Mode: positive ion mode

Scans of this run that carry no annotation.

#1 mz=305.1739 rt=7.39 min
105.0696: 10
107.0853: 12
109.0646: 13
119.0854: 13
121.0646: 9
131.0852: 9
133.1010: 10
145.1006: 12
151.0750: 12
157.1009: 10
159.1165: 15
161.0961: 13
163.0755: 13
171.1166: 13
173.0959: 53
185.0956: 9
185.1326: 11
187.1116: 14
189.0909: 10
199.1114: 9
199.1474: 12
201.1268: 14
203.1061: 15
205.1223: 11
227.1427: 15
229.1220: 13
241.1585: 12
245.1530: 29
247.1320: 14
259.1326: 11
259.1687: 25
263.1642: 11
269.1530: 15
287.1280: 12
287.1635: 57
305.1736: 100

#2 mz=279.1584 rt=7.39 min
81.0699: 12
93.0697: 14
95.0854: 14
97.0646: 12
105.0698: 12
107.0853: 21
109.0647: 14
119.0854: 22
121.1012: 15
125.0595: 12
131.0854: 15
133.1011: 17
135.0803: 16
145.1011: 22
147.1160: 12
149.0231: 34
149.0959: 13
159.0804: 14
159.1168: 20
161.0958: 18
163.1117: 14
173.0961: 16
173.1324: 20
175.1116: 13
177.0909: 12
187.1116: 17
201.1267: 18
205.1221: 12
215.1433: 22
219.1376: 29
233.1154: 12
233.1534: 33
237.1477: 14
243.1379: 23
261.1473: 47
279.1569: 100

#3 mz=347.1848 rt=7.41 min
81.0699: 10
93.0699: 11
95.0853: 9
105.0693: 12
107.0853: 14
109.0646: 9
109.1009: 13
119.0855: 11
121.0649: 11
121.1010: 9
133.1016: 10
135.0802: 10
145.1010: 9
149.0960: 10
157.1011: 19
159.0803: 9
159.1169: 13
161.0960: 9
171.1170: 12
175.1116: 9
185.0958: 9
197.1321: 10
201.1273: 9
211.1475: 10
213.1273: 11
217.1224: 9
255.1735: 11
265.1581: 9
269.1534: 13
283.1686: 26
287.1637: 15
301.1789: 29
311.1630: 18
329.1373: 10
329.1743: 38
347.1837: 100

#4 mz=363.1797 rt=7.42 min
81.0698: 12
95.0853: 16
105.0697: 12
107.0855: 22
109.0650: 14
109.1011: 14
119.0855: 14
121.0645: 11
121.1011: 15
133.1008: 16
135.0804: 14
145.1011: 15
157.1010: 16
159.1164: 17
161.0961: 15
171.1172: 15
173.0964: 11
175.1115: 13
185.1316: 13
187.1116: 11
197.1325: 14
203.1062: 16
217.1223: 12
225.1284: 14
229.1221: 12
243.1378: 12
257.1536: 18
271.1695: 23
281.1533: 22
285.1480: 21
299.1633: 34
317.1744: 29
327.1579: 24
345.1693: 54
345.2060: 14
363.1781: 100

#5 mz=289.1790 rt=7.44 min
83.0491: 10
85.0648: 4
93.0697: 4
105.0698: 4
107.0854: 4
109.0647: 6
119.0854: 4
121.1011: 5
133.1010: 4
135.0803: 18
137.0962: 3
143.0850: 4
145.1012: 5
149.0959: 100
157.1008: 4
159.1168: 4
161.0958: 4
169.1008: 4
171.1163: 5
173.0960: 6
177.0907: 8
183.1163: 4
185.1319: 5
187.1118: 6
189.1272: 6
201.1267: 4
213.1269: 8
229.1225: 4
229.1582: 8
231.1376: 14
243.1381: 6
243.1737: 5
253.1585: 3
271.1331: 4
271.1690: 14
289.1792: 30

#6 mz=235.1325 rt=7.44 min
81.0698: 8
83.0492: 8
93.0695: 8
105.0698: 14
107.0855: 10
109.0284: 8
109.0647: 9
119.0854: 15
121.1011: 7
123.0803: 8
131.0854: 9
133.0646: 7
133.1011: 14
135.0804: 10
145.1009: 7
147.0805: 10
147.1166: 14
149.0958: 16
151.0754: 14
157.1012: 9
161.0958: 14
161.1322: 13
162.0671: 7
165.0906: 8
171.1168: 15
175.0751: 27
175.1113: 28
177.0906: 11
179.0701: 100
189.0910: 7
189.1269: 32
193.1221: 18
199.1111: 7
217.0856: 7
217.1221: 46
235.1322: 69

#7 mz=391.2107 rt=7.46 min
85.0648: 23
93.0697: 10
95.0489: 10
95.0855: 12
97.0647: 9
105.0699: 10
107.0856: 13
109.0647: 10
119.0853: 13
121.0647: 10
121.1013: 13
133.1009: 10
135.0803: 10
145.1011: 12
149.0232: 100
149.0960: 11
157.1011: 14
161.0959: 9
163.1116: 10
171.1164: 10
173.0959: 11
197.1324: 10
229.1219: 10
299.1636: 9
299.1996: 9
309.1832: 9
313.1800: 9
327.1585: 10
327.1954: 13
345.1684: 10
345.2064: 9
355.1523: 9
355.1894: 16
373.1612: 13
373.2023: 26
391.2117: 65

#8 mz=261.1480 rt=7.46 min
81.0698: 11
93.0697: 10
95.0491: 12
95.0855: 10
105.0698: 15
107.0853: 20
119.0855: 17
121.1009: 9
131.0855: 13
133.1012: 15
135.0801: 11
143.0855: 10
145.1010: 20
147.0799: 12
149.0961: 9
157.1012: 12
159.0803: 22
159.1167: 21
161.0957: 16
169.1009: 10
171.1164: 10
173.0959: 16
173.1324: 17
177.0911: 11
183.1163: 9
187.1114: 11
197.1317: 12
201.0909: 14
201.1270: 22
215.1064: 26
215.1427: 31
219.1374: 25
233.1541: 10
243.1000: 26
243.1369: 40
261.1479: 100

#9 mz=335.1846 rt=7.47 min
81.0701: 21
93.0695: 19
105.0698: 24
107.0853: 22
109.0646: 19
109.1011: 19
119.0855: 27
121.1011: 26
123.0804: 19
131.0852: 20
133.1012: 25
135.0803: 29
137.0960: 17
145.1010: 22
147.0802: 17
149.0958: 20
157.1015: 27
159.1168: 26
171.1161: 28
173.0960: 17
173.1324: 22
175.1112: 19
183.1170: 19
185.1322: 18
187.1116: 20
211.1481: 17
229.1221: 21
243.1376: 23
253.1584: 20
257.1523: 23
271.1689: 50
289.1789: 36
299.1631: 43
317.1371: 22
317.1741: 64
335.1840: 100

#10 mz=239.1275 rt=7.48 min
81.0698: 5
83.0492: 10
83.0854: 4
93.0698: 6
95.0489: 5
95.0854: 6
105.0334: 100
105.0695: 5
107.0855: 9
109.0647: 8
109.1011: 11
111.0804: 7
119.0855: 7
121.1012: 5
123.0802: 8
133.1011: 11
135.0803: 9
137.0597: 5
137.0958: 7
139.0751: 7
147.0806: 4
147.1164: 4
151.1116: 9
153.0911: 6
161.0961: 9
163.0752: 87
165.0910: 4
175.1116: 7
179.1065: 28
181.0856: 14
193.1223: 11
197.1169: 26
203.1063: 4
221.1164: 12
221.1519: 7
239.1267: 35

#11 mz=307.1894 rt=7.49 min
93.0698: 19
95.0854: 31
107.0853: 24
109.0646: 22
109.1012: 30
111.0803: 41
119.0853: 28
121.1009: 25
123.0804: 30
123.1165: 29
133.1010: 23
135.0802: 22
145.1012: 30
149.0960: 57
151.0752: 23
151.1113: 32
159.1168: 36
161.0964: 21
163.1118: 20
173.0958: 24
173.1324: 25
185.1321: 22
187.1117: 26
203.1428: 34
205.1219: 26
207.1374: 19
229.1223: 20
243.1372: 24
243.1740: 33
247.1316: 21
261.1485: 29
261.1845: 40
271.1688: 33
289.1430: 38
289.1791: 81
307.1890: 100

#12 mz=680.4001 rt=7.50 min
156.1018: 100
564.3482: 3
582.3522: 4
600.3683: 4
644.3787: 4
662.3872: 19
680.4050: 13

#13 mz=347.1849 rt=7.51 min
85.0648: 10
95.0490: 11
95.0854: 9
105.0693: 14
107.0853: 14
109.0648: 11
119.0852: 12
121.1009: 9
123.0802: 9
131.0854: 9
133.1012: 12
135.0804: 10
145.1009: 12
149.0958: 10
157.1010: 15
159.1165: 17
161.0957: 9
171.1165: 12
173.0958: 12
173.1324: 10
183.1174: 12
185.1320: 9
187.1110: 10
197.1322: 9
199.1112: 10
241.1578: 12
255.1380: 10
255.1745: 10
269.1526: 14
283.1687: 25
287.1635: 13
301.1792: 21
311.1633: 21
329.1374: 9
329.1740: 40
347.1834: 100

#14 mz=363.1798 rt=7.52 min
81.0700: 18
95.0490: 12
95.0854: 13
105.0700: 14
107.0854: 23
109.0647: 18
109.1009: 12
119.0855: 18
121.0649: 14
121.1013: 16
123.0805: 15
131.0853: 13
133.1010: 15
135.0804: 13
145.1008: 17
157.1006: 16
159.0807: 12
159.1162: 14
161.0960: 14
171.1168: 14
173.0961: 11
187.1119: 12
197.1323: 11
243.1389: 14
253.1580: 13
257.1534: 16
271.1688: 22
281.1531: 15
285.1478: 14
299.1635: 35
303.1588: 14
317.1758: 23
327.1587: 28
345.1689: 45
345.2059: 16
363.1782: 100

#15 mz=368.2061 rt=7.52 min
93.0698: 8
95.0852: 9
105.0696: 8
107.0853: 10
109.0645: 10
119.0855: 11
133.1010: 9
135.0805: 8
143.0853: 8
145.1008: 8
149.0960: 8
151.0755: 8
159.1166: 9
161.0957: 10
161.1321: 10
173.0957: 8
227.1431: 12
241.1587: 10
243.1741: 9
245.1531: 17
259.1681: 14
263.1643: 12
269.1532: 18
273.1479: 16
287.1635: 31
291.1588: 15
305.1729: 30
309.1691: 16
315.1580: 25
315.1942: 10
319.1535: 12
327.1560: 11
333.1688: 69
333.2058: 13
351.1794: 100
368.2072: 21

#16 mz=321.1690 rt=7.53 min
81.0700: 13
93.0697: 13
97.0645: 13
105.0699: 14
107.0854: 19
109.0646: 19
109.1010: 13
119.0853: 21
121.1011: 14
123.0801: 14
133.1009: 19
135.0801: 18
145.1010: 16
149.0960: 13
151.0753: 17
155.1063: 14
157.1009: 17
159.1169: 17
161.0960: 17
171.1167: 17
173.0956: 15
173.1324: 17
175.1116: 17
177.0906: 14
201.1272: 14
215.1433: 16
229.1573: 15
243.1379: 20
257.1533: 36
261.1474: 25
275.1630: 33
285.1478: 28
285.1841: 14
303.1583: 61
303.1944: 24
321.1685: 100

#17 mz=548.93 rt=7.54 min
168.0051: 3
169.0128: 8
174.0672: 16
175.0750: 6
186.0159: 4
299.9628: 16
300.9719: 7
467.9684: 4
468.9769: 100
548.9336: 17

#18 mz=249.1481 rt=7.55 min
83.0491: 13
93.0700: 11
95.0490: 100
105.0697: 13
107.0854: 18
109.0648: 12
111.0803: 16
119.0854: 29
121.1011: 12
131.0853: 11
133.1010: 17
137.0960: 10
145.1013: 16
147.0802: 24
147.1164: 15
157.1011: 10
159.1166: 13
161.0959: 23
161.1320: 15
165.0546: 17
165.0910: 17
171.1170: 13
175.0755: 10
175.1109: 16
185.1325: 17
189.0908: 11
189.1270: 30
191.1062: 11
203.1062: 14
203.1427: 32
207.1373: 17
213.1269: 13
221.1168: 14
231.1012: 12
231.1373: 42
249.1483: 83

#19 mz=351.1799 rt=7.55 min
81.0697: 39
93.0697: 43
95.0854: 50
97.0646: 32
105.0697: 41
107.0851: 61
109.0647: 42
109.1011: 54
119.0854: 59
121.0644: 43
121.1008: 34
123.0807: 42
133.1011: 51
135.0802: 40
137.0959: 42
145.1013: 35
149.0960: 30
151.0753: 29
157.1008: 36
159.1167: 37
161.0958: 29
171.1167: 48
175.1113: 42
185.1324: 34
191.1061: 30
227.1436: 33
245.1533: 31
269.1528: 43
273.1478: 43
287.1634: 86
305.1739: 44
315.1574: 50
315.1953: 43
333.1678: 82
333.2050: 35
351.1775: 100

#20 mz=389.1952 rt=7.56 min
81.0700: 9
93.0697: 8
95.0486: 12
95.0853: 8
105.0697: 9
107.0854: 15
109.0645: 17
109.1011: 9
119.0852: 13
121.1010: 11
123.0802: 8
133.1005: 13
145.1009: 11
147.0801: 10
157.1010: 11
159.0805: 8
171.1167: 9
175.1117: 8
177.0910: 8
185.1324: 9
195.1163: 8
197.1322: 10
201.1269: 8
211.1114: 8
213.1273: 9
283.1686: 8
297.1844: 10
307.1679: 9
311.1628: 19
325.1789: 19
329.1733: 8
343.1898: 13
353.1747: 16
371.1844: 35
371.2229: 11
389.1938: 100

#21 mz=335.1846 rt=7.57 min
93.0697: 19
95.0491: 16
95.0853: 21
105.0699: 16
107.0853: 21
109.0649: 20
109.1011: 22
119.0853: 24
121.1009: 25
131.0854: 16
133.1008: 24
135.0805: 18
145.1010: 26
149.0960: 19
157.1010: 22
159.1164: 26
161.0957: 22
163.1117: 22
171.1160: 20
173.0956: 16
173.1326: 18
183.1167: 16
187.1115: 18
201.1266: 15
203.1062: 16
243.1363: 19
243.1733: 17
257.1529: 20
271.1687: 34
289.1793: 29
299.1634: 35
299.1996: 17
317.1374: 21
317.1743: 70
317.2109: 24
335.1838: 100

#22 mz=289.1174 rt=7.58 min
107.0853: 3
109.0646: 6
135.0804: 3
143.0853: 3
145.1009: 4
147.0803: 3
149.0963: 3
151.0752: 6
157.1008: 4
159.1164: 3
169.1014: 3
171.1166: 3
175.1243: 3
183.1168: 4
185.1320: 6
187.1110: 4
188.0942: 4
195.1163: 6
201.1265: 3
203.1174: 4
211.1476: 3
213.1271: 23
214.0730: 3
229.0965: 3
229.1216: 3
229.1583: 4
231.1377: 16
243.1129: 19
243.1369: 3
243.1727: 4
253.1577: 3
261.1231: 9
271.1073: 31
271.1332: 3
271.1682: 10
289.1169: 100

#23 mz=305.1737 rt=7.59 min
93.0699: 8
95.0854: 8
107.0853: 11
109.0647: 11
119.0855: 10
121.1009: 8
133.1008: 10
135.0804: 11
137.0961: 8
145.1009: 9
151.0752: 12
157.1010: 12
159.1165: 15
161.0958: 9
163.0748: 10
171.1164: 12
175.1116: 9
177.1270: 27
181.0858: 15
185.1319: 9
187.1111: 8
201.1272: 10
203.1064: 7
205.1220: 16
217.1584: 8
227.1422: 10
229.1214: 7
241.1585: 13
245.1532: 16
247.1323: 13
259.1685: 26
269.1532: 14
287.1632: 48
287.1990: 7
296.1927: 11
305.1729: 100

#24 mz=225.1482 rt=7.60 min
81.0698: 12
83.0492: 25
85.0648: 8
93.0698: 11
95.0490: 9
95.0854: 18
99.0440: 16
101.0596: 11
105.0698: 15
107.0854: 100
109.0647: 11
109.1010: 30
119.0853: 26
121.1010: 70
123.0803: 21
123.1165: 10
125.0959: 27
131.0854: 12
133.1010: 10
135.1165: 8
137.0961: 9
137.1318: 8
147.0802: 8
147.1166: 35
149.0959: 90
161.1323: 29
165.0909: 17
165.1272: 32
167.1067: 8
171.1162: 11
179.1072: 10
179.1426: 21
189.1272: 57
207.1026: 13
207.1376: 100
225.1477: 47

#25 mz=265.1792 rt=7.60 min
81.0699: 8
93.0697: 10
95.0855: 11
105.0697: 11
107.0854: 19
109.1012: 8
111.0439: 9
119.0855: 15
121.1010: 15
123.0804: 11
131.0853: 13
133.1009: 12
135.0804: 13
145.1009: 36
149.0959: 16
159.1165: 38
161.0956: 9
163.0750: 8
163.1115: 12
173.0960: 11
173.1328: 11
177.1269: 8
181.0857: 8
187.1117: 14
191.1063: 34
201.1269: 12
201.1633: 22
205.1222: 27
205.1584: 71
219.1385: 18
219.1738: 37
229.1222: 9
233.1173: 8
247.1326: 21
247.1689: 88
265.1794: 100

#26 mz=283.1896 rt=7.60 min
93.0698: 4
95.0854: 3
107.0855: 6
111.0441: 3
119.0851: 3
121.1009: 5
131.0851: 3
135.0799: 3
145.1009: 9
149.0959: 6
159.1168: 10
163.1115: 4
181.1219: 4
191.1063: 8
201.1634: 10
205.1230: 5
205.1583: 33
209.1159: 3
219.1741: 41
247.1688: 44
265.1791: 100

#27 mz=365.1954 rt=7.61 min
81.0700: 30
93.0697: 31
95.0852: 25
97.0649: 24
107.0854: 39
109.1010: 23
119.0853: 33
121.1007: 30
123.0802: 32
133.1008: 29
135.0802: 38
145.1011: 27
147.0802: 23
149.0960: 28
157.1010: 24
159.1165: 28
171.1169: 32
173.0956: 26
173.1324: 30
175.1113: 25
177.0907: 30
187.1115: 22
219.1374: 34
229.1222: 22
231.1738: 32
241.1582: 24
247.1309: 27
259.1688: 50
273.1837: 22
277.1790: 54
283.1684: 47
301.1786: 64
319.1893: 26
329.1741: 55
347.1842: 85
365.1940: 100

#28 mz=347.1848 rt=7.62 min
81.0699: 11
93.0697: 12
95.0854: 14
105.0696: 11
107.0853: 17
109.0647: 11
109.1010: 9
119.0854: 14
133.1010: 10
135.0802: 10
145.1011: 16
149.0961: 10
157.1010: 14
159.1168: 14
161.0966: 11
169.1012: 10
171.1165: 13
173.0958: 10
177.0909: 9
185.1316: 11
187.1113: 10
189.0911: 10
199.1109: 12
213.1281: 11
241.1579: 11
255.1371: 10
255.1733: 11
269.1528: 14
283.1684: 32
287.1635: 15
301.1788: 24
311.1630: 16
329.1373: 10
329.1740: 44
329.2110: 10
347.1836: 100

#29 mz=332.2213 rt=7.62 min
79.0543: 13
81.0699: 18
91.0540: 16
93.0697: 17
95.0853: 7
96.0806: 25
105.0697: 23
107.0490: 7
107.0854: 9
108.0806: 15
109.0647: 12
117.0698: 11
119.0854: 17
121.0647: 8
129.0697: 12
131.0853: 19
133.1007: 7
141.0698: 6
143.0854: 17
145.1009: 20
147.1164: 10
155.0853: 12
157.1009: 24
158.1087: 6
159.1165: 9
169.1011: 13
174.1274: 15
183.1164: 12
187.1110: 7
195.1165: 7
197.1323: 8
202.1253: 9
237.1638: 7
246.1484: 22
296.2000: 100
314.2097: 14

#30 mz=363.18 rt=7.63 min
81.0699: 16
83.0490: 15
93.0697: 19
95.0490: 14
95.0854: 34
107.0851: 22
109.0646: 22
109.1012: 18
119.0855: 27
121.1010: 24
123.0802: 15
133.1006: 16
135.0805: 21
145.1007: 22
149.0959: 15
157.1009: 36
159.1167: 16
161.0960: 16
171.1160: 19
173.0959: 15
211.1488: 14
215.1069: 16
217.1221: 16
243.1372: 14
253.1583: 14
257.1534: 16
271.1686: 18
281.1522: 16
285.1475: 22
299.1632: 43
303.1565: 17
317.1731: 31
327.1575: 29
345.1691: 51
345.2063: 14
363.1776: 100

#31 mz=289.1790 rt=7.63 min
81.0698: 11
107.0853: 16
109.0646: 17
109.1012: 11
119.0853: 19
133.1010: 15
135.0803: 15
143.0853: 12
145.1013: 19
147.0804: 13
149.0955: 16
151.0752: 15
157.1009: 12
159.1169: 18
161.0956: 12
169.1003: 12
171.1167: 15
173.0954: 14
173.1329: 12
175.1114: 11
183.1172: 13
185.1324: 16
187.1115: 24
189.1271: 12
201.1272: 16
213.1272: 36
225.1637: 11
229.1206: 12
229.1582: 23
231.1375: 32
243.1374: 16
243.1747: 21
253.1578: 12
271.1332: 18
271.1687: 70
289.1791: 100

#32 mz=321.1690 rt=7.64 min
83.0491: 14
93.0696: 17
95.0854: 19
105.0697: 14
107.0853: 22
109.0645: 16
111.0800: 14
119.0856: 21
121.1010: 18
123.0802: 17
133.1008: 15
135.0803: 14
145.1009: 20
147.1165: 15
151.0753: 15
157.1008: 18
159.1169: 20
161.0956: 17
171.1165: 16
173.0966: 14
173.1326: 17
175.1121: 16
187.1117: 14
201.1273: 20
203.1067: 14
215.1432: 22
229.1578: 16
243.1378: 19
257.1532: 35
261.1485: 25
275.1637: 30
285.1478: 30
285.1839: 20
303.1581: 63
303.1942: 20
321.1679: 100

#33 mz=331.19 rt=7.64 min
81.0697: 5
93.0697: 7
95.0853: 14
105.0697: 5
107.0853: 9
109.0646: 5
119.0852: 7
121.1011: 7
131.0859: 5
133.1012: 6
143.0852: 5
145.1011: 7
147.0803: 6
157.1009: 11
159.1167: 7
171.1161: 8
173.0956: 6
177.0893: 8
183.1167: 6
185.1319: 5
187.1114: 6
189.1274: 7
211.1119: 6
211.1484: 5
225.1275: 5
229.1224: 7
253.1576: 6
267.1412: 5
267.1729: 9
271.1684: 7
285.1480: 6
285.1846: 9
295.1685: 8
313.1423: 7
313.1790: 21
331.1882: 100

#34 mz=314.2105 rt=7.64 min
79.0543: 27
81.0701: 39
91.0541: 32
93.0699: 39
95.0853: 32
96.0806: 37
97.0645: 18
105.0699: 40
107.0855: 24
108.0806: 27
109.0647: 38
113.0959: 20
119.0857: 37
126.0914: 17
131.0856: 42
133.1009: 27
143.0851: 29
145.1011: 35
147.1166: 26
155.0861: 31
155.1063: 100
157.1010: 36
159.1167: 27
169.1008: 18
187.1113: 11
189.1275: 21
191.1064: 32
219.1381: 11
233.1533: 26
246.1486: 60
265.1435: 29
279.1569: 37
295.2043: 21
296.2009: 84
297.1687: 19
314.2107: 76

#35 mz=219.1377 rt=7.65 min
81.0698: 9
91.0541: 15
93.0697: 12
95.0853: 10
105.0698: 20
107.0854: 13
117.0695: 10
119.0853: 22
121.0643: 7
131.0855: 39
133.1009: 27
135.0802: 14
143.0853: 7
145.0643: 7
145.1010: 34
147.1163: 8
149.0960: 9
159.0440: 7
159.0800: 23
159.1167: 38
160.0521: 10
161.0961: 13
163.0751: 19
173.0961: 20
173.1323: 57
175.0752: 39
175.1478: 7
177.0909: 22
177.1268: 12
187.0387: 10
187.1114: 7
191.1062: 9
191.1424: 13
201.0901: 17
201.1271: 49
219.1376: 100

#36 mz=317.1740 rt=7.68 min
93.0698: 9
95.0490: 9
95.0853: 9
105.0697: 13
107.0854: 12
119.0854: 13
121.0646: 9
123.0798: 10
131.0855: 15
133.1009: 10
143.0855: 10
145.1010: 17
151.1115: 11
155.0853: 12
157.1008: 20
159.1166: 10
161.0961: 11
169.1009: 11
171.1171: 10
173.0960: 10
183.1166: 9
197.1324: 21
211.1112: 9
211.1464: 10
215.1426: 20
219.1015: 18
239.1437: 12
253.1584: 14
257.1533: 14
267.1376: 11
271.1686: 21
281.1532: 9
285.1504: 12
299.1636: 29
299.1995: 13
317.1738: 100

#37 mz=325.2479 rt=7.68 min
95.0854: 4
109.1011: 13
119.0855: 4
137.0959: 4
154.1224: 100
171.1489: 64
325.2492: 6

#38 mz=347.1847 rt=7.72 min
81.0698: 8
93.0700: 11
95.0855: 16
105.0697: 14
107.0853: 13
109.0647: 10
109.1011: 11
119.0853: 10
133.1008: 12
135.0803: 14
143.0854: 8
145.1003: 10
147.0801: 11
149.0956: 11
157.1010: 11
159.1165: 11
171.1169: 10
173.0957: 12
183.1165: 8
187.1117: 8
195.1011: 10
199.1119: 9
203.1066: 9
213.1269: 10
227.1425: 11
241.1580: 9
255.1740: 11
269.1520: 10
283.1685: 23
287.1634: 13
301.1788: 28
311.1629: 15
329.1369: 10
329.1740: 40
329.2112: 10
347.1836: 100

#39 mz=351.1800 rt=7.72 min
81.0698: 32
83.0491: 25
93.0697: 31
95.0490: 26
95.0854: 37
105.0698: 31
107.0854: 47
109.0646: 27
109.1009: 25
119.0853: 33
121.1010: 31
123.0802: 27
133.1013: 33
135.0802: 31
137.0962: 25
145.1010: 40
147.1168: 30
157.1009: 33
159.1166: 38
161.0963: 27
161.1320: 27
171.1163: 28
173.0957: 32
173.1322: 28
187.1115: 33
231.1381: 25
245.1529: 39
273.1480: 27
287.1637: 65
287.1996: 32
305.1736: 36
315.1576: 46
315.1946: 37
333.1688: 75
333.2058: 53
351.1784: 100

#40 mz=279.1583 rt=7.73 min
81.0700: 19
93.0701: 16
95.0489: 17
95.0855: 20
105.0696: 18
107.0855: 22
109.0648: 21
109.1012: 19
119.0852: 25
121.1012: 23
123.0804: 16
131.0855: 19
133.1011: 23
135.0798: 18
145.1011: 24
149.0232: 46
149.0959: 20
159.1168: 25
161.0957: 22
163.0752: 17
163.1117: 18
173.0962: 18
173.1321: 27
175.1118: 17
187.1114: 16
187.1480: 20
201.1270: 24
205.1222: 14
215.1432: 30
219.1015: 14
219.1378: 34
233.1532: 47
243.1379: 27
247.1322: 14
261.1483: 88
279.1572: 100
